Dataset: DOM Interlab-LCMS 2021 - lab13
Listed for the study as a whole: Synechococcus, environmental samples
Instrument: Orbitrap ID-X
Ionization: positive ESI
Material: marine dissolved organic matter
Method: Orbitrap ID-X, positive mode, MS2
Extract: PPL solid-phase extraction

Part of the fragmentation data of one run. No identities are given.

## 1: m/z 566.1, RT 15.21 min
strong (>30%): 566.1 327.7 310.6 309.6 299.6 282.6 281.6
medium (5-30%): 328.7 311.6 300.6 283.6
weak (<5%): 548.1

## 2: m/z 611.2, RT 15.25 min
strong (>30%): 567.1 566.1 327.7 310.6 299.6 282.6
medium (5-30%): 328.7 311.6 309.6 283.6 281.6 173.5
weak (<5%): 565.1 300.6

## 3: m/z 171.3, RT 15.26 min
strong (>30%): 171.3 89.2 72.1
medium (5-30%): 166.1 158.2 130.3 83.2 76.0 63.9 63.0 56.9 55.1

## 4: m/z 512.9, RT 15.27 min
strong (>30%): 327.5 133.2 89.1
medium (5-30%): 512.9 496.9 495.9 328.5 283.5 177.3 173.5 134.2 130.2
weak (<5%): 239.4 90.2

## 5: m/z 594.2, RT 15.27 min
strong (>30%): 594.2 327.7 310.6 309.6
medium (5-30%): 328.7 311.6
weak (<5%): 282.6 173.5

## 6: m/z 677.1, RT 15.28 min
strong (>30%): 233.4
medium (5-30%): 234.4 173.5 173.5
weak (<5%): 493.9 417.8 374.8 318.1 311.8 283.5 244.6 165.4 99.5 83.2

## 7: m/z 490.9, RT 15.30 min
strong (>30%): 243.4
medium (5-30%): 273.4 244.4 173.5
weak (<5%): 374.1 347.3 319.9 217.4 171.3 139.2 129.2 121.2 97.1 83.2

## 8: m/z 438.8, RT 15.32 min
strong (>30%): 357.5 240.4 239.4 173.5 133.2 89.1
medium (5-30%): 423.8 398.6 173.5 151.2 134.2 130.2 90.2 87.1

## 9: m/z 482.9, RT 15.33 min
strong (>30%): 283.5 133.2 89.1
medium (5-30%): 465.8 284.5 177.3 173.5 130.2
weak (<5%): 482.9 466.8 239.4 195.3 134.2 90.2

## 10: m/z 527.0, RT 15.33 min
strong (>30%): 327.5 133.2 89.1
medium (5-30%): 527.0 328.5 283.5 239.4 177.3 173.5 134.2
weak (<5%): 221.4 173.5 130.2 90.2

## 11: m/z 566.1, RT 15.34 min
strong (>30%): 566.1 310.6 309.6 282.6 281.6
medium (5-30%): 328.7 327.7 311.6 300.6 299.6 283.6

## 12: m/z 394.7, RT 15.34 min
strong (>30%): 195.3 133.2 89.1
medium (5-30%): 196.3 173.5 151.2
weak (<5%): 377.7 177.3 130.2 107.2 71.2

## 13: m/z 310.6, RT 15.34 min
strong (>30%): 310.6 161.3
medium (5-30%): 310.5 270.5 173.5 135.2 72.2
weak (<5%): 227.8 173.5 146.9 146.9 140.4 123.2 90.6

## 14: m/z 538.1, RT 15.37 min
strong (>30%): 299.6 282.6
medium (5-30%): 538.1 300.6 283.6 281.6
weak (<5%): 173.5

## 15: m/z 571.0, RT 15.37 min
strong (>30%): 371.6 133.2 89.1
medium (5-30%): 571.0 554.0 372.6 327.5 177.3 173.5
weak (<5%): 283.5 239.4 221.4 90.2 87.1

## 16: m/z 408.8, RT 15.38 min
strong (>30%): 195.3 89.1
medium (5-30%): 197.4 196.3 177.3 133.2
weak (<5%): 391.7 173.5 151.2 134.2 107.7 107.2 85.2 71.2

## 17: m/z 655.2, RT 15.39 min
strong (>30%): 311.6 173.5
medium (5-30%): 639.1 638.1 312.6 297.6 284.8 209.1 203.6 179.7 173.5 133.2
weak (<5%): 267.8 89.1

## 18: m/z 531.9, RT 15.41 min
strong (>30%): 105.1
medium (5-30%): 532.0 531.9 345.6 175.8 173.5 151.2 97.2 89.1 85.2 83.2 82.8 73.1 71.2

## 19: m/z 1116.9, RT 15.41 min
strong (>30%): 571.0 569.9
medium (5-30%): 758.1 612.0 611.0 604.3 482.3 247.9 239.3 204.4 180.6 173.5 173.5 156.6

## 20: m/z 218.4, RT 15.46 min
strong (>30%): 218.4
medium (5-30%): 200.4 173.5 88.2 70.1
weak (<5%): 181.3 106.2 102.2 98.1 92.2 83.0 71.2 65.9 57.1

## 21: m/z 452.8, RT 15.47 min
strong (>30%): 240.4 239.4 173.5 133.2 89.1
medium (5-30%): 437.8 436.8 371.5 283.5 195.3 177.3 134.2 111.2 90.2

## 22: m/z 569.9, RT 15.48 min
strong (>30%): 371.6 133.2 89.1
medium (5-30%): 554.0 177.3 173.5 173.5
weak (<5%): 327.5 283.6 283.5 261.3 239.4 221.4 87.1

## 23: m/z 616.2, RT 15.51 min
strong (>30%): 616.2
medium (5-30%): 416.7 173.5 133.2 89.1
weak (<5%): 616.1 508.0 455.5 415.7 213.5 177.3 173.5 134.2 109.7

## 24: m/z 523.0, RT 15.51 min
strong (>30%): 523.1 311.6
medium (5-30%): 522.9 312.6 173.5 146.9 146.8
weak (<5%): 427.7 282.6 191.9 173.5 146.9 134.1 110.8

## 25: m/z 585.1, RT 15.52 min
strong (>30%): 585.1 371.6 133.2 89.1
medium (5-30%): 372.6 327.5 177.3 173.5 173.5 134.2 90.2 87.1
weak (<5%): 415.2 95.4

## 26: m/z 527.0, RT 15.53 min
strong (>30%): 327.5 133.2 89.1
medium (5-30%): 527.0 509.9 328.5 283.5 177.3 173.5 134.2 130.2
weak (<5%): 510.9 327.5 90.2

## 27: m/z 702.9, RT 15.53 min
strong (>30%): 429.5 371.5 359.4 356.4 355.4 299.4 285.3 223.3 114.2
medium (5-30%): 445.6 430.5 372.5 360.4 225.3

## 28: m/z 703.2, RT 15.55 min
strong (>30%): 446.6 430.5 429.5 372.5 371.5 360.4 359.4 356.4 355.4 300.4 299.4 285.3 223.3 114.2

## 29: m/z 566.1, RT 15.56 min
strong (>30%): 566.1 327.7 310.6 309.6 299.6 282.6 281.6
medium (5-30%): 328.7 311.6 300.6 283.6

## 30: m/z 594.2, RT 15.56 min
strong (>30%): 594.2 327.7 310.6
medium (5-30%): 328.7 311.6 309.6
weak (<5%): 173.5

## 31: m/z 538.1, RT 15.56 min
strong (>30%): 538.1 299.6 282.6 281.6
medium (5-30%): 300.6 283.6
weak (<5%): 310.6 254.5

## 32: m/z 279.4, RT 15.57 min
strong (>30%): 279.4 219.3
medium (5-30%): 201.2
weak (<5%): 279.5 220.3 173.5 167.3 166.3 146.9 146.9 146.8 96.1 95.9 60.9

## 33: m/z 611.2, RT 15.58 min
strong (>30%): 567.1 566.1 327.7 310.6 309.6 299.6 282.6 281.6
medium (5-30%): 328.7 311.6 300.6 283.6 173.5
weak (<5%): 173.5

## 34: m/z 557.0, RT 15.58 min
strong (>30%): 371.6 133.2 89.1
medium (5-30%): 557.0 540.0 372.6 327.5 283.5 177.3 173.5 134.2
weak (<5%): 283.5 227.2 195.3

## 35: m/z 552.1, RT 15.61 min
strong (>30%): 552.1 313.6 296.6 295.6 282.6 173.5
medium (5-30%): 552.2 552.1 314.6 297.6 296.6 283.6 240.8 173.5

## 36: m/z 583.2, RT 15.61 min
strong (>30%): 539.1 538.1 299.6 282.6 281.6
medium (5-30%): 300.6 283.6 173.5
weak (<5%): 565.9 167.7 146.9 146.8 146.8 95.5

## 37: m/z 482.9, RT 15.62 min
strong (>30%): 283.5 133.2 89.1
medium (5-30%): 465.8 284.5 177.3 173.5 130.2
weak (<5%): 482.9 466.8 239.4 195.3 134.2 90.2

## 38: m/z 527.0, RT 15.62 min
strong (>30%): 327.5 133.2 89.1
medium (5-30%): 527.0 328.5 177.3 173.5
weak (<5%): 510.9 509.9 283.5 239.4 134.2 130.2 90.2

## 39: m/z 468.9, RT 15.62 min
strong (>30%): 283.5 133.2 89.1
medium (5-30%): 468.9 451.8 284.5 239.4 177.3 134.2
weak (<5%): 195.3 173.5 146.9 130.2 87.1

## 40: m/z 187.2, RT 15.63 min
strong (>30%): 173.5 146.1 145.1 122.1 88.1 63.0
medium (5-30%): 187.3 147.1 146.1 143.1 142.1 123.1 120.1 83.2

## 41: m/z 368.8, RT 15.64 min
strong (>30%): 368.8 368.8
medium (5-30%): 173.5
weak (<5%): 324.6 310.5 296.6 194.5 179.2 146.8 130.3 118.6 101.2 85.5 67.9

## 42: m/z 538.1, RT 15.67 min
strong (>30%): 300.6 283.6 282.6 282.6
medium (5-30%): 299.6 284.6 281.6
weak (<5%): 311.6 301.6

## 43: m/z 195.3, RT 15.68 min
strong (>30%): 89.1
medium (5-30%): 195.3 195.3 191.7 185.6 173.5 154.3 153.0 137.3 133.2 117.3 96.1 64.5 64.3

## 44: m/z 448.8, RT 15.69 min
strong (>30%): 213.4 199.4 185.3
medium (5-30%): 398.9 297.6 214.4 200.4 186.3 175.7 173.5 173.5 165.4 127.8 99.1

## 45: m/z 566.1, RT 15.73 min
strong (>30%): 566.1 310.6 309.6 299.6 282.6 281.6
medium (5-30%): 328.7 327.7 311.6 300.6 283.6
weak (<5%): 173.5

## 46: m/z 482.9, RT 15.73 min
strong (>30%): 283.5 133.2 89.1
medium (5-30%): 465.8 284.5 283.6 177.3 173.5
weak (<5%): 483.0 482.9 239.4 226.4 195.3 134.2

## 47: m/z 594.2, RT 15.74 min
strong (>30%): 594.2 310.6 309.6
medium (5-30%): 328.7 327.7 311.6

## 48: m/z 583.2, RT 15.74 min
strong (>30%): 539.1 538.1 299.6 282.6 281.6
medium (5-30%): 300.6 283.6
weak (<5%): 173.5 173.5

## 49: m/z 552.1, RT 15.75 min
strong (>30%): 552.1 313.6 296.6 295.6 282.6
medium (5-30%): 552.2 314.6 297.6 296.6 283.6 173.5
weak (<5%): 552.1 300.4 146.8

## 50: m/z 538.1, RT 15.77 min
strong (>30%): 299.6 282.6 281.6
medium (5-30%): 538.1 300.6 283.6

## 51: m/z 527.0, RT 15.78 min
strong (>30%): 327.5 133.2 89.1
medium (5-30%): 527.0 509.9 328.5 239.4 177.3 134.2
weak (<5%): 283.5 221.4 173.5 130.2 90.2

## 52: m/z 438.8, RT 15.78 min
strong (>30%): 357.5 239.4 133.2 89.1
medium (5-30%): 240.4 195.3 177.3
weak (<5%): 421.8 398.6 356.5 173.5 151.2 130.2

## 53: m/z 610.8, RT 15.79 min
strong (>30%): 566.1 355.4 310.6 282.6 239.3
medium (5-30%): 610.8 356.4 327.7 309.6 299.6 299.4 285.3 281.6 114.2

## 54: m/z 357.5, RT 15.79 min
strong (>30%): 173.5
medium (5-30%): 357.6 266.5 240.5 188.6 110.3 94.5 92.0 70.4 64.7

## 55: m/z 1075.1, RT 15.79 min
strong (>30%): 539.1 538.1 299.6 283.6 282.6 281.6
medium (5-30%): 355.4 300.6 282.6
weak (<5%): 1052.1 661.5 244.2 173.5 146.9

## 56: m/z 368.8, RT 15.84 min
strong (>30%): 368.8
weak (<5%): 327.5 324.6 281.9 247.6 224.5 188.9 173.5 148.2 146.9 146.8 145.0 129.7 66.2

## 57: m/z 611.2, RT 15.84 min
strong (>30%): 567.1 566.1 356.4 355.4 310.6 299.6 282.6
medium (5-30%): 327.7 309.6 299.4 285.3 283.6 281.6 91.1

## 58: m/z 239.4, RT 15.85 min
strong (>30%): 133.2 89.1
medium (5-30%): 239.4 174.5 173.5 173.5 150.6 146.9 146.8 146.8 111.9 107.9 103.3 98.3

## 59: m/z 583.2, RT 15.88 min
strong (>30%): 539.1 538.1 299.6 282.6 281.6
medium (5-30%): 300.6 283.6
weak (<5%): 173.5

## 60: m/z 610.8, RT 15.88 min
strong (>30%): 355.4 299.4 239.3
medium (5-30%): 610.8 566.1 419.4 356.4 310.6 299.6 285.3 282.6 167.2 114.2 91.1

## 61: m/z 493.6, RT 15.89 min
strong (>30%): 357.5
medium (5-30%): 493.9 425.6 413.7 362.3 358.5 146.9 146.9 126.2 101.4 92.8 85.2 75.3 71.5

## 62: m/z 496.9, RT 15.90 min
strong (>30%): 284.5 283.5 173.5 133.2 89.1
medium (5-30%): 481.9 415.5 357.5 239.4 195.3 177.3 155.3 134.2 90.2

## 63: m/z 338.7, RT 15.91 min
strong (>30%): 338.7 321.6 83.2 69.1
medium (5-30%): 303.6 173.5 149.3 135.3 114.2 109.2 97.2 95.2 81.2 71.2

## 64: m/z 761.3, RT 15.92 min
strong (>30%): 173.5
medium (5-30%): 682.9 414.7 365.1 280.2 227.2 159.4 153.0 144.7 142.7 133.2 132.1 132.1 89.1

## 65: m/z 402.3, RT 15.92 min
strong (>30%): 283.5 173.5 130.1
medium (5-30%): 402.7 266.2 257.0 165.5 164.7 140.9 91.1 73.5 72.6 66.6 63.0

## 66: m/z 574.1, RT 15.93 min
strong (>30%): 574.1 173.5
medium (5-30%): 321.0 289.5 283.5 227.2 148.1 133.2 97.8 89.1 87.6 81.8 74.8 74.1

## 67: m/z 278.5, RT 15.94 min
strong (>30%): 278.5 219.3 201.2 166.3
medium (5-30%): 173.5 151.2
weak (<5%): 237.4 189.8 176.3 113.9 109.2 102.6 100.9 88.6

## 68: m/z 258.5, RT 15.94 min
strong (>30%): 258.5 81.0 58.1
medium (5-30%): 173.5 146.9 91.1 62.1
weak (<5%): 230.9 170.5 146.8 94.4 89.9 57.1 55.9

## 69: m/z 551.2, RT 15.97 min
strong (>30%): 551.2 313.6 296.6 295.6 282.6
medium (5-30%): 398.6 357.5 310.6 299.6 281.6 173.5
weak (<5%): 551.0 551.0 199.4

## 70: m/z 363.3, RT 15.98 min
strong (>30%): 159.1 91.1
medium (5-30%): 227.2 201.6 195.3 173.5 173.5 151.2 134.7 133.2 130.1 90.4 89.1 70.0

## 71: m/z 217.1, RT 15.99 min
strong (>30%): 217.3 81.0
medium (5-30%): 173.5 91.1
weak (<5%): 179.8 112.8 105.0 104.0 100.7 99.7 79.2 77.7

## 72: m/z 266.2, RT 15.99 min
strong (>30%): 225.4 130.1 63.0
medium (5-30%): 266.5 266.4 210.4 173.5 146.9 100.2 91.1 86.1
weak (<5%): 221.1 146.8 83.2

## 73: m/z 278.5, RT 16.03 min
strong (>30%): 278.5 219.3 201.2 166.3
medium (5-30%): 173.5 173.5 151.2
weak (<5%): 213.2 195.6 173.6 82.9 68.6 58.8 57.3

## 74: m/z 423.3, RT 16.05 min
strong (>30%): 423.6 173.5
medium (5-30%): 423.7 239.4 227.2 219.1 173.5 159.1 91.1 83.0
weak (<5%): 371.0 366.4 131.5 86.9

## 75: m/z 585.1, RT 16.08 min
strong (>30%): 540.1 371.6 133.2 89.1
medium (5-30%): 585.1 372.6 300.6 284.6 283.6 283.6 282.6 282.6 177.3 173.5

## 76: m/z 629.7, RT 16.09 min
strong (>30%): 589.1 425.6 357.5
medium (5-30%): 630.0 494.6 493.6 426.6 416.7 415.7 358.5 173.5 133.2 89.1
weak (<5%): 146.9

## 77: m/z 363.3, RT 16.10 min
strong (>30%): 159.1 91.1
medium (5-30%): 227.2 195.3 173.5 133.2 89.1
weak (<5%): 294.1 262.9 151.2 132.1 117.1 114.3 81.0

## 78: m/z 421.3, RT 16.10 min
strong (>30%): 227.2 217.1 173.5 159.1 91.1 81.0
medium (5-30%): 239.4 108.1
weak (<5%): 341.6 330.3 149.1 133.2 117.8 89.1

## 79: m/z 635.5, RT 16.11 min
strong (>30%): 227.2 159.1
medium (5-30%): 431.3 363.3 295.2 91.1
weak (<5%): 364.3 340.3 266.2 228.2 173.5 146.9 146.9 146.8

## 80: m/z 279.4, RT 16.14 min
strong (>30%): 220.3 219.3 173.5 173.5
medium (5-30%): 202.2 174.5 173.6 173.5 160.3 138.7 121.5 112.6 86.2 71.9

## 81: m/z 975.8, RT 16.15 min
strong (>30%): 227.2 173.5 173.5
medium (5-30%): 844.2 841.3 840.3 421.3 413.0 363.3 357.5 335.3 280.4 276.4 186.9

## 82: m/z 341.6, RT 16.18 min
strong (>30%): 341.7 341.6 301.4 296.6 173.5
medium (5-30%): 341.7 341.6 341.5 296.6 228.4 123.4 121.0 89.9 87.1

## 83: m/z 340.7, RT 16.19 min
strong (>30%): 340.7
medium (5-30%): 340.7 296.6
weak (<5%): 282.6 173.5 155.3 146.9 146.8 146.8 146.8 86.1 74.5 60.6 60.1

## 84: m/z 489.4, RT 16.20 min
strong (>30%): 227.2 217.1 173.5 159.1 91.1 81.0
medium (5-30%): 353.2
weak (<5%): 454.3 328.6 240.5 228.2 218.1 108.1 96.2

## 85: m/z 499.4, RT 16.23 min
strong (>30%): 227.2 159.1 91.1
medium (5-30%): 363.3 228.2
weak (<5%): 295.2 173.5

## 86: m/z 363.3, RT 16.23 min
strong (>30%): 159.1 91.1
medium (5-30%): 227.2 89.1
weak (<5%): 195.3 173.5 133.2

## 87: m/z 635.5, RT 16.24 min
strong (>30%): 227.2 159.1
medium (5-30%): 431.3 363.3 173.5 91.1
weak (<5%): 295.2 228.2

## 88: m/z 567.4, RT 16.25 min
strong (>30%): 227.2 159.1 91.1
medium (5-30%): 363.3 311.6 295.2 283.6
weak (<5%): 567.1 431.3 310.6 300.6 282.6 282.6 228.2

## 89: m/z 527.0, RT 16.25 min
strong (>30%): 327.5 133.2 89.1
medium (5-30%): 527.0 509.9 328.5 283.5 177.3 134.2
weak (<5%): 510.9 239.4 221.4 178.3 173.5

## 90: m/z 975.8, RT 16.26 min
strong (>30%): 227.2 173.5
medium (5-30%): 840.3 520.6 499.4 431.3 374.6 363.3 268.8 223.7 181.1 177.8 173.5 169.7

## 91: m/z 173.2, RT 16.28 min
strong (>30%): 173.2
medium (5-30%): 173.5 128.3 100.2 91.1
weak (<5%): 144.9 136.1 131.5 91.1 65.2 58.0 55.9 54.6 51.4
